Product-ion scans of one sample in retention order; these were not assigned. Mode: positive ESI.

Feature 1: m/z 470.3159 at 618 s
(169.0218, 100), (341.2972, 62), (112.9968, 55), (339.2819, 50), (313.2690, 41), (437.1930, 28), (377.2668, 24), (340.2906, 23), (156.9583, 22), (170.0254, 16), (342.2948, 16), (187.0305, 15), (134.9778, 14), (204.9780, 13), (314.2664, 11), (134.9964, 11), (125.1277, 11), (149.1247, 10), (263.2813, 10), (123.1111, 10), (221.0448, 10), (171.1108, 10), (124.9366, 10), (137.1389, 10), (157.9615, 10), (209.0097, 9), (316.9530, 9), (135.0265, 9)

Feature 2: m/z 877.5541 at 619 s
(169.0247, 100), (313.2710, 71), (341.3045, 50), (339.2872, 37), (407.2523, 25), (436.2947, 17), (342.3048, 17), (112.9981, 13), (129.1019, 13), (187.0347, 13), (433.2650, 12), (314.2740, 12), (435.2865, 11), (340.2920, 11), (408.2583, 10), (171.1106, 8), (449.2506, 8), (136.0743, 7), (170.0295, 7), (447.2468, 7), (300.1482, 6), (288.1313, 6), (341.3728, 6), (120.0786, 6), (310.2130, 6), (409.2699, 6), (473.2650, 6), (477.7316, 6)

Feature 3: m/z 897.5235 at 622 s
(447.2490, 100), (473.2661, 63), (475.2782, 40), (448.2500, 34), (169.0270, 24), (129.1014, 23), (134.9820, 16), (339.2890, 16), (120.0790, 16), (471.2460, 15), (313.2719, 12), (476.2816, 11), (449.2509, 9), (474.2701, 9), (453.2328, 8), (337.2714, 8), (318.1422, 8), (259.1387, 7), (433.2679, 7), (173.1274, 7), (105.0704, 7), (607.8395, 7), (428.2847, 7), (340.2865, 7), (130.0654, 6), (136.0754, 6), (407.2558, 6), (427.7459, 6)

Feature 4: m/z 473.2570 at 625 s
(473.2560, 100), (134.9793, 54), (339.2834, 52), (341.2968, 32), (209.0162, 26), (169.0225, 24), (340.2869, 12), (381.2942, 11), (112.9968, 11), (455.2527, 10), (313.2696, 9), (109.0976, 9), (471.2376, 8), (342.3016, 7), (95.0825, 6), (123.1150, 6), (170.0243, 6), (247.2412, 6), (380.2798, 6), (176.9885, 6), (135.1129, 5), (121.1001, 5), (191.0066, 5), (363.2877, 5), (107.0819, 5), (379.2724, 5), (221.2227, 5), (339.3478, 4)

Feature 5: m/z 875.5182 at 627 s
(169.0210, 100), (313.2635, 68), (339.2793, 40), (407.2434, 26), (340.2823, 15), (187.0301, 15), (435.2719, 12), (129.0986, 12), (433.2597, 11), (341.2957, 10), (170.0257, 10), (314.2665, 8), (112.9957, 8), (408.2472, 8), (447.2328, 7), (448.2341, 7), (201.1248, 6), (101.0699, 5), (110.0690, 5), (200.0936, 5), (159.0882, 5), (265.2499, 5), (120.0771, 5), (171.0253, 4), (297.1166, 4), (473.2447, 4)

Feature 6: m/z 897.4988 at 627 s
(473.2505, 100), (447.2340, 64), (339.2811, 52), (169.0208, 41), (475.2646, 20), (474.2543, 20), (134.9773, 17), (448.2410, 14), (433.2567, 14), (313.2632, 10), (216.0941, 9), (112.9935, 9), (187.0287, 8), (476.2624, 7), (449.2431, 7), (447.3237, 7), (469.2130, 7), (129.0997, 6), (342.1752, 6), (159.0872, 6), (191.0018, 6), (136.0692, 6), (471.2387, 6), (470.2194, 5), (341.1819, 5), (495.2462, 5), (199.1022, 5), (103.0681, 5)

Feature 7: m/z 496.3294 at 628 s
(339.2812, 100), (169.0215, 77), (341.2981, 52), (112.9998, 37), (340.2828, 29), (184.0706, 28), (463.2066, 18), (156.9573, 17), (170.0248, 16), (95.0806, 14), (212.9867, 14), (109.0993, 14), (464.2112, 13), (121.0955, 12), (111.0788, 11), (322.3336, 11), (135.1124, 11), (265.2466, 11), (465.2230, 10), (137.1290, 10), (217.9193, 9), (98.9851, 9), (53.0154, 8), (157.1275, 8), (149.1264, 8), (159.1096, 8), (187.0309, 8), (190.9998, 8)

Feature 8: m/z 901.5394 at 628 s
(339.2804, 100), (169.0218, 94), (340.2843, 28), (433.2621, 26), (447.2371, 21), (341.2937, 18), (112.9965, 14), (187.0321, 11), (435.2775, 11), (475.2664, 10), (170.0237, 10), (473.2518, 10), (474.2561, 10), (265.2474, 6), (434.2676, 5), (449.2465, 5), (337.2698, 5), (129.0957, 4), (242.1113, 4), (342.3026, 4)

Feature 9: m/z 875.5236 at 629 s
(169.0219, 100), (339.2812, 61), (313.2655, 55), (341.2971, 17), (433.2601, 17), (407.2481, 16), (187.0330, 16), (314.2674, 15), (340.2850, 13), (112.9974, 9), (265.2422, 8), (448.2382, 7), (447.2400, 6), (213.0783, 6), (313.3194, 6), (170.0253, 5), (129.0982, 5), (171.0252, 5), (120.0761, 5), (185.1243, 5), (277.1103, 5), (434.2630, 4), (435.2782, 4), (159.0837, 4)

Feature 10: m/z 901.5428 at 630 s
(169.0226, 100), (339.2841, 84), (447.2373, 21), (433.2635, 20), (341.2981, 19), (112.9969, 16), (340.2882, 14), (473.2578, 13), (187.0318, 12), (474.2574, 9), (434.2685, 9), (448.2437, 8), (342.3029, 8), (475.2683, 7), (265.2480, 6), (435.2762, 5)

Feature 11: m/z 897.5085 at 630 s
(447.2415, 100), (473.2556, 99), (339.2835, 87), (169.0221, 75), (474.2599, 29), (475.2677, 26), (448.2436, 23), (433.2638, 21), (134.9764, 21), (129.0986, 12), (120.0770, 9), (201.0808, 8), (187.0341, 8), (201.1190, 8), (340.2883, 8), (469.2140, 8), (113.0005, 7), (447.3005, 7), (202.0799, 7), (136.0719, 7), (407.2327, 7), (536.2447, 7), (165.1622, 7), (240.1310, 6), (56.8966, 6), (209.0123, 6), (265.2484, 5), (449.2434, 5)

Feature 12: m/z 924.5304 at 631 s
(473.2580, 100), (474.2625, 29), (475.2718, 19), (476.2789, 6), (339.2851, 5), (134.9802, 5)

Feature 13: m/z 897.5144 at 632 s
(339.2844, 100), (473.2574, 88), (169.0233, 78), (447.2429, 69), (433.2641, 39), (474.2621, 19), (448.2470, 17), (475.2750, 16), (187.0316, 16), (129.0998, 10), (337.2693, 9), (112.9959, 9), (134.9793, 8), (120.0814, 8), (473.3165, 7), (471.2397, 6), (169.1297, 6), (340.2889, 6), (476.2740, 6), (187.0717, 6), (341.2997, 5), (469.2371, 5), (265.2477, 5), (209.0141, 5), (808.3050, 5), (163.1494, 4), (249.1160, 4), (283.2688, 4)

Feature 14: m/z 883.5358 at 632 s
(169.0231, 100), (339.2873, 26), (433.2701, 18), (120.0773, 17), (129.1000, 14), (473.2586, 13), (112.9977, 12), (181.0552, 10), (245.0882, 10), (187.1444, 10), (434.2629, 10), (247.2433, 10), (475.2702, 9), (207.1152, 9), (416.2011, 9), (495.2340, 8), (231.1157, 8), (537.1824, 8), (229.0934, 8), (692.3781, 8), (573.8672, 7), (320.6960, 7), (167.0743, 7), (476.2752, 7), (447.2462, 7), (282.1738, 7), (477.1805, 7), (564.2742, 7)

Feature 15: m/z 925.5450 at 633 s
(473.2618, 100), (474.2645, 28), (475.2739, 20), (339.2877, 5), (476.2771, 4), (134.9793, 4)

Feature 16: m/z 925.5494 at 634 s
(473.2607, 100), (474.2655, 27), (475.2752, 26), (134.9808, 8), (476.2780, 6), (339.2870, 4)

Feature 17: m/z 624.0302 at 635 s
(622.0290, 100), (540.0038, 16), (477.9888, 7), (558.0162, 6), (393.9689, 4)

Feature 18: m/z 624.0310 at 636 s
(622.0284, 100), (540.0051, 14), (477.9878, 5), (558.0151, 4), (455.9856, 4)

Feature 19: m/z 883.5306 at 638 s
(169.0232, 100), (339.2846, 26), (473.2572, 17), (129.1003, 16), (112.9978, 16), (120.0786, 14), (205.0953, 11), (433.2657, 11), (172.0662, 11), (102.0507, 10), (317.1428, 10), (240.1244, 10), (542.3069, 10), (167.0850, 10), (170.0294, 10), (641.3050, 9), (188.1020, 9), (471.1840, 9), (203.1159, 9), (593.1921, 8), (199.0653, 8), (215.1354, 8), (216.0960, 8), (316.1547, 8), (401.1853, 8), (414.2255, 8), (434.2242, 8), (435.2821, 8)

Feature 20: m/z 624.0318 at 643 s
(622.0287, 100), (540.0049, 12), (477.9876, 6), (558.0153, 4)

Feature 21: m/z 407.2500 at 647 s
(169.0233, 100), (112.9974, 72), (170.0214, 14), (112.0436, 8), (337.2033, 7), (94.9891, 7), (101.0514, 7), (130.0773, 7), (161.1337, 6), (346.1243, 6), (161.0933, 6), (137.0560, 6), (373.2559, 6), (212.0459, 6), (103.0474, 6), (124.9929, 6), (137.0001, 6), (141.9534, 6), (203.1023, 6), (367.1860, 5), (239.2265, 5), (100.9036, 5), (242.9983, 5), (279.1752, 5), (141.9747, 5), (218.0977, 5), (150.9440, 5), (259.2426, 5)

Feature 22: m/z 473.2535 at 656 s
(473.2534, 100), (339.2811, 66), (134.9779, 42), (209.0125, 31), (341.2953, 26), (379.2714, 15), (340.2824, 13), (471.3562, 6), (176.9882, 6), (381.2900, 6), (169.0204, 6), (443.2427, 6), (455.2442, 6), (112.9981, 6), (441.2248, 5), (342.2986, 5), (471.2318, 5), (285.2749, 5), (457.2632, 5), (121.0975, 4), (307.1044, 4), (135.1114, 4), (251.0405, 4), (265.2404, 4), (149.1301, 4), (109.0967, 3), (456.2457, 3), (163.1408, 3)

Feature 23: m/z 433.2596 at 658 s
(169.0208, 100), (112.9958, 58), (158.9706, 23), (170.0222, 10), (160.9686, 9), (431.2413, 7), (149.1281, 4)

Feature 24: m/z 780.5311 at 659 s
(146.9763, 100), (497.2482, 65), (780.5302, 59), (597.4675, 54), (184.0675, 46), (721.4604, 46), (599.4830, 40), (598.4722, 37), (453.2203, 35), (498.2491, 33), (723.4706, 26), (577.4995, 23), (575.4866, 20), (722.4640, 19), (496.2354, 18), (499.2566, 17), (465.2224, 15), (600.4858, 14), (454.2245, 13), (724.4807, 13), (466.2233, 13), (576.4927, 11), (204.0787, 10), (554.5015, 10), (135.1130, 10), (479.2345, 10), (495.2304, 9), (156.9605, 9)

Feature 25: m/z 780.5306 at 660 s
(146.9776, 100), (497.2482, 52), (597.4692, 44), (184.0677, 37), (498.2488, 27), (780.5311, 27), (599.4830, 26), (721.4602, 22), (453.2213, 21), (575.4889, 21), (577.5041, 18), (723.4794, 18), (598.4684, 15), (722.4659, 14), (496.2385, 10), (123.1153, 9), (576.4938, 9), (465.2219, 8), (95.0807, 8), (495.2307, 7), (724.4734, 6), (578.5037, 6), (204.0805, 5), (129.0988, 5), (156.9571, 5), (573.5043, 5), (483.2356, 5), (439.2227, 5)

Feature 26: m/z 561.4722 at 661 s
(263.2290, 100), (245.2190, 83), (133.0957, 73), (147.1119, 72), (161.1279, 70), (561.4710, 60), (246.2220, 47), (111.1136, 45), (135.1153, 45), (151.1072, 43), (175.1407, 42), (165.1242, 40), (149.1291, 39), (189.1569, 36), (109.0986, 35), (264.2288, 35), (107.0816, 34), (179.1363, 32), (123.1150, 30), (121.0955, 28), (559.3977, 27), (155.0974, 26), (97.0980, 26), (207.1674, 26), (151.1426, 25), (137.1283, 24), (559.2778, 23), (281.2443, 23)

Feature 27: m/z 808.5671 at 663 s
(146.9779, 100), (808.5671, 65), (184.0685, 56), (747.4827, 49), (806.5461, 42), (749.4921, 42), (601.5067, 23), (626.5011, 23), (495.2387, 21), (603.5200, 21), (625.5015, 20), (623.4927, 18), (184.0965, 16), (120.0800, 15), (750.5073, 15), (624.4917, 14), (748.4823, 14), (337.1586, 13), (628.5414, 13), (110.0660, 13), (339.2870, 13), (226.1501, 12), (344.2176, 12), (483.2396, 12), (666.5493, 12), (507.1952, 11), (216.1282, 11), (544.1711, 11)

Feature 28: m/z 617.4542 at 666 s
(617.4567, 100), (540.0036, 29), (337.1616, 21), (475.9864, 15), (331.9496, 13), (351.9528, 13), (291.9367, 11), (393.9693, 10), (455.9769, 10), (155.9832, 9), (189.0036, 9), (338.2065, 9), (337.2020, 9), (558.0132, 8), (291.0971, 8), (336.1577, 8), (358.9645, 8), (237.0586, 8), (339.1548, 8), (477.9849, 8), (226.0639, 7), (199.0189, 7), (333.1432, 7), (335.1684, 6), (183.1132, 6), (431.2684, 6), (430.7443, 6), (457.9819, 6)

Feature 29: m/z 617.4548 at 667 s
(617.4543, 100), (393.9699, 15), (455.9788, 14), (335.1639, 10), (540.0004, 9), (287.9489, 9), (334.1577, 8), (295.0991, 8), (343.1936, 7), (413.9766, 7), (277.0790, 7), (373.9572, 7), (274.9293, 7), (276.1021, 7), (352.1702, 6), (337.1604, 6), (477.9781, 6), (558.0137, 6), (167.9983, 6), (216.8054, 6), (250.9143, 6), (353.9573, 6), (167.0387, 5), (175.9986, 5), (448.2537, 5), (314.7687, 5), (190.0501, 5), (275.0694, 5)

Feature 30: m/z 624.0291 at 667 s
(622.0245, 100), (540.0012, 14), (477.9860, 6), (558.0139, 4)

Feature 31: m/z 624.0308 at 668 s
(622.0244, 100), (540.0005, 15), (477.9858, 7), (558.0131, 6), (393.9663, 4)

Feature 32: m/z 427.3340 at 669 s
(427.3328, 100), (169.0240, 61), (112.9970, 35), (313.2718, 30), (314.2711, 24), (326.3169, 10), (181.0555, 9), (171.0133, 9), (369.2198, 9), (136.0875, 9), (200.0406, 8), (194.0056, 8), (239.0425, 8), (217.0162, 8), (384.7031, 8), (149.1307, 7), (172.0182, 7), (203.9904, 7), (207.0367, 7), (243.0081, 7), (135.1130, 7), (182.0090, 7), (109.0991, 7), (175.9933, 7), (184.0690, 7), (328.2949, 7), (106.0741, 7), (170.0305, 7)

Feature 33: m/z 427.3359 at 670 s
(427.3331, 100), (169.0252, 42), (112.9986, 38), (313.2707, 36), (314.2742, 18), (170.9877, 12), (385.1741, 11), (109.1032, 10), (117.0929, 9), (187.0355, 9), (125.1357, 8), (114.0021, 8), (168.9948, 7), (366.2399, 7), (112.9444, 7), (170.0041, 7), (310.1559, 7), (204.9346, 7), (209.1216, 7), (335.1274, 7), (167.0340, 7), (213.1570, 7), (170.0245, 7), (233.1787, 7), (293.2018, 7), (367.1839, 7), (322.7083, 7), (337.2158, 7)

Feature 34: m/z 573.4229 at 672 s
(573.4241, 100), (272.9188, 8), (337.2003, 5), (488.7503, 4), (509.1655, 4), (535.3432, 4), (555.4387, 4), (332.1290, 4), (150.0585, 3), (339.2784, 3), (513.2059, 3), (103.0510, 3), (318.1544, 3), (567.4493, 3), (140.0621, 3), (171.0747, 3), (264.9811, 3), (169.0232, 3), (149.1298, 3), (185.0076, 3), (253.0806, 3), (515.3472, 3), (530.7263, 3), (142.9350, 3), (539.1906, 3), (119.0878, 3), (238.0677, 3), (278.0525, 3)

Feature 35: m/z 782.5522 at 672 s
(184.0696, 100), (146.9799, 37), (780.5493, 23), (597.4729, 16), (599.4855, 15), (721.4633, 15), (782.5427, 13), (598.4738, 12), (575.4893, 10), (577.5139, 9), (723.4834, 8), (129.0988, 7), (447.2455, 7), (120.0799, 7), (169.0170, 7), (226.1577, 6), (722.4949, 6), (600.5051, 6), (329.1146, 6), (452.9599, 6), (479.2409, 6), (576.4905, 6), (601.4959, 6), (335.1645, 5), (724.4857, 5), (222.0364, 5), (779.4260, 5), (453.2271, 5)

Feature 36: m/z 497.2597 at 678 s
(497.2607, 100), (156.9621, 58), (465.2338, 56), (495.2419, 47), (463.2145, 39), (339.2890, 24), (341.3057, 22), (124.9355, 22), (184.0719, 20), (169.0243, 20), (464.2247, 14), (113.0006, 12), (342.3030, 11), (212.9898, 11), (340.2966, 9), (477.9708, 7), (81.9081, 7), (140.0639, 7), (369.3139, 7), (214.1428, 7), (104.1084, 7), (449.2293, 7), (457.2573, 7), (483.2394, 7), (140.9829, 7), (157.9748, 7), (310.1607, 7), (173.0089, 6)

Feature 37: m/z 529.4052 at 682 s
(529.4052, 100), (341.3042, 12), (473.2627, 6), (342.3076, 6), (339.2843, 5), (233.9269, 5), (389.2103, 4), (342.8437, 4), (418.5153, 4), (135.0793, 4), (455.2404, 4), (187.0434, 4), (242.9942, 4), (146.9815, 4), (265.2531, 4), (325.9745, 4), (203.0276, 4), (219.0635, 4), (295.1907, 4), (347.1997, 4), (409.3430, 3), (412.2398, 3), (438.1961, 3), (140.0662, 3), (191.0007, 3), (375.1703, 3), (238.0677, 3), (337.2098, 3)

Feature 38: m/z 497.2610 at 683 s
(497.2619, 100), (341.3001, 80), (169.0245, 62), (156.9625, 58), (465.2380, 58), (140.0666, 48), (112.9999, 47), (463.2236, 32), (435.2778, 24), (495.2452, 24), (466.2401, 23), (342.3140, 22), (184.0722, 20), (339.2851, 20), (124.9370, 19), (212.9897, 19), (252.0539, 13), (137.8239, 13), (169.8700, 13), (285.2854, 13), (369.2898, 13), (123.1098, 13), (494.4554, 13), (169.0575, 12), (404.0914, 12), (185.0911, 12), (365.0326, 12), (104.1023, 12)

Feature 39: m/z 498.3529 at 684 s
(341.3026, 100), (169.0247, 59), (465.2303, 52), (156.9621, 33), (187.0385, 22), (140.0671, 20), (466.2331, 19), (112.9983, 17), (342.3063, 17), (465.3052, 11), (184.0753, 11), (468.2815, 10), (151.1510, 10), (166.0650, 10), (337.2538, 9), (169.9997, 9), (463.2199, 9), (94.9933, 9), (212.9909, 9), (154.9480, 8), (365.2379, 8), (167.1170, 8), (345.2036, 8), (63.9132, 8), (442.2269, 8), (157.9664, 8), (278.0496, 8), (350.0327, 8)

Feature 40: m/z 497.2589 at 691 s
(497.2593, 100), (465.2326, 52), (156.9621, 46), (341.3016, 21), (466.2372, 12), (169.0237, 10), (212.9882, 10), (124.9355, 10), (112.9976, 8), (463.2156, 8), (495.2438, 8), (329.2395, 6), (342.3055, 6), (339.2865, 5), (187.0338, 3), (231.0035, 3), (140.0668, 2), (191.0025, 2), (158.9658, 2)

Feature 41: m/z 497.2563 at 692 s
(497.2551, 100), (465.2286, 52), (156.9615, 47), (341.2993, 28), (169.0232, 15), (466.2332, 14), (495.2395, 14), (124.9356, 11), (212.9880, 10), (463.2108, 5), (112.9974, 5), (342.3047, 4), (170.0259, 4), (467.2370, 3), (187.0311, 3), (343.3078, 3), (184.0717, 3), (191.0050, 3), (268.2637, 3), (140.0627, 3), (329.2401, 2), (465.3011, 2)

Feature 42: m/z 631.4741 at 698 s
(631.4757, 100), (475.2761, 8), (498.2645, 7), (186.1230, 6), (386.4663, 6), (301.1393, 6), (431.3368, 6), (99.0422, 6), (458.1635, 6), (409.5002, 5), (497.2541, 5), (476.2864, 5), (306.2590, 5), (169.1894, 5), (522.7770, 5), (629.4767, 5), (294.2138, 5), (465.3353, 5), (185.0128, 5), (235.2393, 5), (276.0446, 5), (416.3185, 5), (169.0266, 4), (299.1357, 4), (187.1577, 4), (280.1318, 4), (560.1599, 4), (181.9352, 4)

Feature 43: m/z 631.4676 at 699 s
(631.4695, 100), (497.2501, 10), (515.1420, 9), (354.1848, 9), (629.4120, 8), (336.1702, 8), (237.1098, 8), (327.2399, 7), (629.4487, 7), (178.0427, 7), (319.9382, 7), (180.0669, 7), (613.5201, 6), (157.0096, 6), (252.0750, 6), (331.1133, 6), (539.1145, 6), (351.2227, 6), (222.0314, 6), (258.2146, 6), (566.0416, 6), (123.0757, 6), (184.0121, 6), (124.9329, 5), (195.1032, 5), (238.0565, 5), (407.3392, 5), (520.1712, 5)

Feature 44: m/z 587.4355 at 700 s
(587.4354, 100), (299.1297, 20), (300.1354, 6), (132.0784, 5), (240.9484, 5), (571.4152, 4), (289.9419, 4), (207.1139, 4), (447.3010, 4), (481.2128, 3), (184.0692, 3), (212.9155, 3), (173.0812, 3), (500.1859, 3), (475.2645, 3), (185.1062, 3), (206.9366, 3), (116.9813, 3), (175.1402, 3), (207.7695, 3), (475.3007, 3), (271.0907, 3), (286.1196, 3), (287.2909, 3), (381.2279, 3), (454.2138, 3), (90.0586, 3), (143.9982, 3)

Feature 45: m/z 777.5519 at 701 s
(777.5543, 100), (497.2483, 35), (184.0666, 20), (475.2649, 19), (437.1766, 16), (575.4833, 16), (491.2402, 14), (498.2997, 14), (186.0811, 14), (465.2317, 13), (476.2764, 13), (721.4659, 11), (370.1511, 11), (722.4711, 11), (426.2935, 10), (129.0965, 10), (174.0842, 10), (598.4659, 9), (398.1155, 9), (324.1615, 9), (339.2758, 9), (529.2991, 9), (195.0703, 9), (196.1045, 9), (466.2736, 9), (475.2989, 9), (147.0532, 8), (169.1279, 8)

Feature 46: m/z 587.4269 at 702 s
(587.4275, 100), (299.1259, 17), (300.1262, 5), (242.9489, 4), (212.9183, 3), (341.2876, 3), (186.9390, 3), (551.7924, 3), (195.1397, 2), (129.0986, 2), (212.0866, 2), (282.9469, 2), (420.0148, 2), (407.2682, 2), (131.0801, 2), (442.3266, 2), (526.2181, 2), (295.2214, 2), (133.0813, 2), (184.9143, 2), (272.1384, 2), (509.2396, 2), (207.2340, 2), (258.9718, 2), (267.9279, 2), (300.9527, 2), (372.9773, 2), (393.9562, 2)

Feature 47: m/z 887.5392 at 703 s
(169.0186, 100), (341.2913, 33), (435.2679, 23), (112.9948, 13), (183.1391, 13), (342.2909, 12), (321.1967, 11), (558.2034, 10), (170.0204, 9), (628.5102, 9), (303.2849, 9), (756.4487, 9), (494.7079, 8), (171.1567, 8), (496.1901, 8), (215.1289, 8), (468.1590, 8), (248.1190, 8), (793.3488, 8), (103.0464, 8), (320.0862, 8), (348.1633, 8), (432.1723, 7), (339.2766, 7), (602.1441, 7), (267.2628, 7), (270.0993, 7), (288.1331, 7)

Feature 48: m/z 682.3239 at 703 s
(581.2083, 100), (637.2687, 88), (638.2720, 63), (582.2166, 42), (393.0646, 35), (525.1458, 32), (337.0026, 32), (639.2634, 28), (526.1445, 18), (128.8274, 17), (497.2355, 16), (580.7323, 15), (552.0991, 15), (476.2556, 15), (682.3241, 14), (228.1855, 14), (525.1932, 13), (131.0638, 12), (264.0841, 12), (293.8850, 12), (130.1098, 12), (479.1274, 12), (597.3226, 12), (133.0741, 12), (359.3044, 11), (136.0671, 11), (328.0811, 11), (636.1180, 11)

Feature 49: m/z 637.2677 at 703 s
(581.2082, 100), (525.1467, 47), (393.0612, 45), (582.2106, 44), (337.0024, 38), (637.2668, 29), (147.1082, 21), (497.2242, 14), (526.1565, 13), (394.0629, 11), (469.0938, 11), (260.9738, 7), (583.2172, 6), (240.0349, 6), (239.0370, 5), (151.0073, 5), (355.0110, 5), (189.1488, 5), (527.1615, 5), (338.0049, 4), (133.0787, 4), (393.0179, 4), (454.2618, 4)

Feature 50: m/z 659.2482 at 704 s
(659.2478, 100), (475.2559, 18), (238.0486, 16), (82.0818, 16), (126.0494, 13), (251.0565, 12), (338.0022, 12), (165.0788, 12), (193.1500, 12), (264.1100, 11), (639.2804, 11), (318.0028, 11), (270.0907, 11), (270.8851, 10), (156.9550, 10), (589.0585, 10), (169.9903, 10), (340.1618, 10), (445.2491, 10), (138.0456, 10), (252.0637, 10), (291.1449, 10), (189.1514, 9), (324.1540, 9), (497.2540, 9), (170.9843, 9), (206.0440, 9), (269.0659, 9)

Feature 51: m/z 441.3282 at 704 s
(441.3285, 100), (112.9936, 13), (123.1053, 13), (172.0282, 12), (155.1003, 9), (240.2896, 9), (274.1007, 9), (110.9973, 8), (136.9450, 8), (203.0958, 8), (224.9601, 8), (336.1555, 8), (141.1570, 8), (430.2155, 8), (114.9971, 8), (439.4755, 7), (212.0853, 7), (426.8495, 7), (170.0162, 7), (185.0107, 7), (327.2012, 7), (356.1238, 7), (154.9975, 7), (193.0009, 7), (286.7321, 7), (161.1389, 7), (247.1881, 7), (339.2148, 7)

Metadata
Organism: Homo sapiens
MS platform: maXis
Method: aqueous extract, maXis
Material: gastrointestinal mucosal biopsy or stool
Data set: Human dataset
Repository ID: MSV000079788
